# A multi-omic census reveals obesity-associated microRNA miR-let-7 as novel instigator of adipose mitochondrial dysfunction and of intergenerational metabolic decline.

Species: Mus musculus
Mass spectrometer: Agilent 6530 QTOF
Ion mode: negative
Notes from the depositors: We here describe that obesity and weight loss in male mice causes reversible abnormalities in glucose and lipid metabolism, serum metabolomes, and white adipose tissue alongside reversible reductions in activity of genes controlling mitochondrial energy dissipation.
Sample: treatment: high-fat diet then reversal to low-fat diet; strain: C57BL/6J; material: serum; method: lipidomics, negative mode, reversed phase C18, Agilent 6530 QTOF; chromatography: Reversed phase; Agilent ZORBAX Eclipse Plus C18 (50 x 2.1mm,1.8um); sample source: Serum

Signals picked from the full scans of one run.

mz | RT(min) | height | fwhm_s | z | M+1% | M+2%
469.288 | 12.02 | 1.2e3 | 5 | - | - | -
301.010 | 12.02 | 1.1e3 | 4 | - | - | -
381.221 | 12.02 | 1.1e3 | 3 | - | - | -
465.015 | 12.03 | 1.6e3 | 78 | - | - | -
581.037 | 12.04 | 1.7e3 | 7 | - | - | -
221.002 | 12.04 | 1.5e3 | 10 | - | - | -
657.011 | 12.04 | 1.1e3 | 2 | - | - | -
309.172 | 12.05 | 1.8e3 | 16 | - | - | -
449.008 | 12.05 | 1.7e3 | 13 | - | - | -
554.005 | 12.05 | 1.5e3 | 3 | - | - | -
353.205 | 12.05 | 1.3e3 | 7 | - | - | -
568.986 | 12.05 | 1.1e3 | 3 | - | - | -
159.076 | 12.05 | 2.5e3 | 9 | - | - | -
531.006 | 12.05 | 1.8e3 | 22 | - | - | -
464.133 | 12.05 | 1.4e3 | 17 | - | - | -
745.021 | 12.05 | 1.3e3 | 9 | - | - | -
155.004 | 12.06 | 2.9e3 | 6 | - | - | -
447.027 | 12.06 | 2.9e3 | 10 | 1 | 33 | -
220.999 | 12.07 | 1.4e3 | 27 | - | - | -
225.024 | 12.08 | 2.1e3 | 11 | - | - | -
240.980 | 12.08 | 1.5e3 | 9 | - | - | -
1018.997 | 12.09 | 1.4e3 | 60 | - | - | -
146.967 | 12.10 | 1.3e3 | 6 | - | - | -
340.123 | 12.10 | 1.3e3 | 40 | - | - | -
170.006 | 12.10 | 1.1e3 | 17 | - | - | -
274.965 | 12.10 | 1.1e3 | 7 | - | - | -
240.098 | 12.10 | 2.0e3 | 8 | - | - | -
777.011 | 12.10 | 1.6e3 | 135 | - | - | -
202.030 | 12.10 | 1.3e3 | 16 | - | - | -
650.993 | 12.10 | 1.2e3 | 17 | - | - | -
308.001 | 12.12 | 1.5e3 | 9 | - | - | -
403.117 | 12.12 | 1.2e3 | 18 | - | - | -
155.000 | 12.13 | 2.8e3 | 6 | - | - | -
155.028 | 12.13 | 1.7e3 | 5 | - | - | -
531.009 | 12.13 | 1.7e3 | 7 | - | - | -
529.011 | 12.14 | 1.6e3 | 3 | - | - | -
373.200 | 12.14 | 1.4e3 | 23 | - | - | -
421.156 | 12.14 | 1.3e3 | 10 | - | - | -
605.001 | 12.15 | 1.8e3 | 41 | - | - | -
311.169 | 12.15 | 1.7e3 | 4 | - | - | -
270.089 | 12.15 | 1.3e3 | 31 | - | - | -
241.097 | 12.15 | 1.1e3 | 9 | - | - | -
358.998 | 12.16 | 2.2e3 | 13 | - | - | -
449.012 | 12.16 | 1.5e3 | 4 | - | - | -
469.274 | 12.16 | 1.3e3 | 6 | - | - | -
793.012 | 12.16 | 1.3e3 | 8 | - | - | -
511.021 | 12.17 | 1.6e3 | 4 | - | - | -
284.266 | 12.17 | 1.3e3 | 45 | - | - | -
958.974 | 12.17 | 1.1e3 | 23 | - | - | -
356.965 | 12.18 | 1.6e3 | 25 | - | - | -
717.034 | 12.19 | 1.7e3 | 33 | - | - | -
937.003 | 12.19 | 1.3e3 | 47 | - | - | -
611.006 | 12.20 | 1.7e3 | 7 | - | - | -
657.016 | 12.20 | 1.2e3 | 17 | - | - | -
100.999 | 12.20 | 2.2e3 | 3 | - | - | -
482.151 | 12.20 | 1.3e3 | 43 | - | - | -
219.005 | 12.20 | 1.2e3 | 17 | - | - | -
311.164 | 12.21 | 1.5e3 | 5 | - | - | -
169.060 | 12.21 | 1.1e3 | 5 | - | - | -
341.109 | 12.22 | 2.2e3 | 85 | - | - | -
209.004 | 12.22 | 2.1e3 | 157 | - | - | -
307.999 | 12.22 | 1.4e3 | 8 | - | - | -
197.961 | 12.22 | 1.3e3 | 13 | - | - | -
203.030 | 12.23 | 2.0e3 | 80 | - | - | -
212.097 | 12.23 | 1.4e3 | 9 | - | - | -
238.997 | 12.23 | 1.3e3 | 11 | - | - | -
622.004 | 12.23 | 1.2e3 | 31 | - | - | -
102.933 | 12.23 | 1.1e3 | 27 | - | - | -
726.983 | 12.23 | 1.1e3 | 9 | - | - | -
997.005 | 12.23 | 1.1e3 | 11 | - | - | -
225.024 | 12.24 | 1.9e3 | 5 | - | - | -
337.232 | 12.24 | 1.3e3 | 5 | - | - | -
353.204 | 12.24 | 1.3e3 | 3 | - | - | -
382.132 | 12.24 | 1.2e3 | 22 | - | - | -
159.076 | 12.24 | 2.4e3 | 12 | - | - | -
529.008 | 12.24 | 1.8e3 | 6 | - | - | -
271.087 | 12.24 | 1.4e3 | 15 | - | - | -
1060.998 | 12.24 | 1.2e3 | 65 | - | - | -
930.984 | 12.24 | 1.2e3 | 33 | - | - | -
489.294 | 12.25 | 1.2e3 | 3 | - | - | -
233.028 | 12.25 | 1.2e3 | 6 | - | - | -
663.035 | 12.27 | 1.6e3 | 4 | - | - | -
423.125 | 12.27 | 1.5e3 | 7 | - | - | -
560.991 | 12.28 | 1.6e3 | 34 | - | - | -
469.274 | 12.28 | 1.4e3 | 6 | - | - | -
353.209 | 12.28 | 1.2e3 | 4 | - | - | -
195.084 | 12.28 | 1.2e3 | 6 | - | - | -
1037.014 | 12.29 | 2.0e3 | 111 | - | - | -
146.969 | 12.29 | 1.5e3 | 15 | - | - | -
202.033 | 12.29 | 1.2e3 | 3 | - | - | -
620.019 | 12.29 | 1.2e3 | 12 | - | - | -
356.969 | 12.29 | 1.2e3 | 3 | - | - | -
415.305 | 12.29 | 1.1e3 | 25 | - | - | -
101.001 | 12.29 | 2.4e3 | 10 | - | - | -
375.177 | 12.29 | 1.8e3 | 66 | - | - | -
693.008 | 12.29 | 1.6e3 | 16 | - | - | -
520.906 | 12.29 | 1.2e3 | 4 | - | - | -
337.228 | 12.30 | 1.3e3 | 9 | - | - | -
792.859 | 12.30 | 1.3e3 | 43 | - | - | -
217.163 | 12.30 | 1.2e3 | 5 | - | - | -
142.117 | 12.30 | 1.1e3 | 5 | - | - | -
309.172 | 12.31 | 1.7e3 | 20 | - | - | -
581.036 | 12.31 | 1.7e3 | 14 | - | - | -
449.010 | 12.31 | 1.6e3 | 16 | - | - | -
568.996 | 12.31 | 1.2e3 | 28 | - | - | -
301.011 | 12.31 | 1.2e3 | 3 | - | - | -
932.994 | 12.31 | 1.1e3 | 35 | - | - | -
520.966 | 12.32 | 2.0e3 | 34 | - | - | -
523.000 | 12.33 | 1.8e3 | 38 | - | - | -
529.032 | 12.33 | 1.6e3 | 3 | - | - | -
297.081 | 12.33 | 1.5e3 | 16 | - | - | -
895.021 | 12.33 | 1.1e3 | 3 | - | - | -
288.010 | 12.34 | 3.3e3 | 33 | - | - | -
531.008 | 12.34 | 1.7e3 | 48 | - | - | -
745.024 | 12.34 | 1.5e3 | 16 | - | - | -
373.202 | 12.34 | 1.2e3 | 5 | - | - | -
422.996 | 12.34 | 1.1e3 | 12 | - | - | -
528.981 | 12.35 | 1.9e3 | 6 | - | - | -
421.152 | 12.35 | 1.5e3 | 2 | - | - | -
859.010 | 12.35 | 1.4e3 | 2 | - | - | -
181.068 | 12.35 | 1.2e3 | 4 | - | - | -
745.009 | 12.35 | 1.2e3 | 5 | - | - | -
447.019 | 12.36 | 3.1e3 | 15 | - | - | -
217.121 | 12.36 | 2.1e3 | 8 | - | - | -
203.101 | 12.36 | 1.2e3 | 28 | - | - | -
1031.002 | 12.36 | 1.1e3 | 12 | 1 | 71 | -
711.020 | 12.36 | 1.1e3 | 24 | - | - | -
553.033 | 12.37 | 1.9e3 | 37 | - | - | -
139.007 | 12.37 | 1.3e3 | 28 | - | - | -
225.997 | 12.37 | 1.2e3 | 3 | - | - | -
403.116 | 12.37 | 1.1e3 | 3 | - | - | -
456.023 | 12.38 | 1.2e3 | 7 | - | - | -
212.100 | 12.38 | 1.2e3 | 5 | - | - | -
529.007 | 12.39 | 1.9e3 | 8 | - | - | -
465.014 | 12.39 | 1.4e3 | 29 | - | - | -
202.030 | 12.40 | 1.3e3 | 7 | - | - | -
469.202 | 12.41 | 2.2e3 | 25 | - | - | -
489.289 | 12.42 | 1.1e3 | 6 | - | - | -
271.085 | 12.43 | 1.6e3 | 19 | - | - | -
233.031 | 12.43 | 1.2e3 | 7 | - | - | -
695.010 | 12.44 | 1.9e3 | 104 | - | - | -
270.090 | 12.44 | 1.4e3 | 13 | - | - | -
827.011 | 12.44 | 1.3e3 | 24 | - | - | -
113.070 | 12.44 | 2.9e3 | 8 | - | - | -
629.994 | 12.44 | 1.2e3 | 6 | - | - | -
538.023 | 12.44 | 1.1e3 | 28 | - | - | -
478.990 | 12.45 | 1.4e3 | 25 | - | - | -
382.130 | 12.45 | 1.4e3 | 4 | - | - | -
1094.980 | 12.45 | 1.1e3 | 29 | - | - | -
387.198 | 12.47 | 3.1e3 | 3 | - | - | -
217.122 | 12.47 | 2.0e3 | 19 | - | - | -
356.964 | 12.48 | 1.7e3 | 12 | - | - | -
421.158 | 12.48 | 1.5e3 | 8 | - | - | -
283.034 | 12.49 | 3.3e3 | 3 | - | - | -
299.141 | 12.49 | 1.3e3 | 4 | - | - | -
337.232 | 12.49 | 1.2e3 | 7 | - | - | -
547.017 | 12.49 | 1.2e3 | 52 | - | - | -
225.021 | 12.50 | 2.0e3 | 3 | - | - | -
611.011 | 12.50 | 1.6e3 | 15 | - | - | -
889.001 | 12.50 | 1.2e3 | 60 | - | - | -
739.013 | 12.50 | 1.1e3 | 60 | - | - | -
793.011 | 12.50 | 1.1e3 | 16 | - | - | -
159.076 | 12.51 | 2.6e3 | 10 | - | - | -
101.001 | 12.51 | 2.2e3 | 5 | - | - | -
303.000 | 12.51 | 1.4e3 | 7 | - | - | -
170.007 | 12.51 | 1.2e3 | 21 | - | - | -
512.350 | 12.51 | 1.1e3 | 50 | - | - | -
352.213 | 12.52 | 1.5e3 | 16 | - | - | -
930.984 | 12.52 | 1.3e3 | 23 | - | - | -
101.017 | 12.53 | 1.8e3 | 3 | - | - | -
958.977 | 12.53 | 1.2e3 | 9 | - | - | -
978.993 | 12.53 | 1.1e3 | 28 | - | - | -
456.026 | 12.53 | 1.1e3 | 7 | - | - | -
1012.987 | 12.53 | 1.1e3 | 43 | - | - | -
253.031 | 12.54 | 2.1e3 | 59 | - | - | -
238.998 | 12.54 | 1.4e3 | 13 | - | - | -
376.100 | 12.55 | 1.4e3 | 21 | - | - | -
663.034 | 12.56 | 1.6e3 | 11 | - | - | -
745.015 | 12.56 | 1.3e3 | 7 | - | - | -
367.015 | 12.56 | 1.2e3 | 10 | - | - | -
373.200 | 12.56 | 1.2e3 | 25 | - | - | -
219.005 | 12.56 | 1.1e3 | 6 | - | - | -
155.004 | 12.57 | 2.7e3 | 11 | - | - | -
650.991 | 12.57 | 1.5e3 | 18 | - | - | -
423.121 | 12.58 | 1.5e3 | 13 | - | - | -
874.028 | 12.58 | 1.5e3 | 116 | - | - | -
438.968 | 12.58 | 2.1e3 | 213 | - | - | -
374.994 | 12.58 | 1.9e3 | 31 | - | - | -
465.017 | 12.58 | 1.3e3 | 6 | - | - | -
220.999 | 12.59 | 1.8e3 | 14 | - | - | -
227.200 | 12.59 | 1.2e3 | 31 | - | - | -
447.021 | 12.60 | 2.7e3 | 4 | - | - | -
100.998 | 12.60 | 2.4e3 | 16 | - | - | -
225.995 | 12.60 | 1.8e3 | 57 | - | - | -
113.070 | 12.61 | 2.9e3 | 12 | - | - | -
793.010 | 12.61 | 1.4e3 | 16 | - | - | -
174.001 | 12.61 | 1.3e3 | 11 | - | - | -
365.027 | 12.63 | 2.6e3 | 42 | - | - | -
769.004 | 12.63 | 1.3e3 | 34 | - | - | -
155.027 | 12.63 | 1.7e3 | 42 | - | - | -
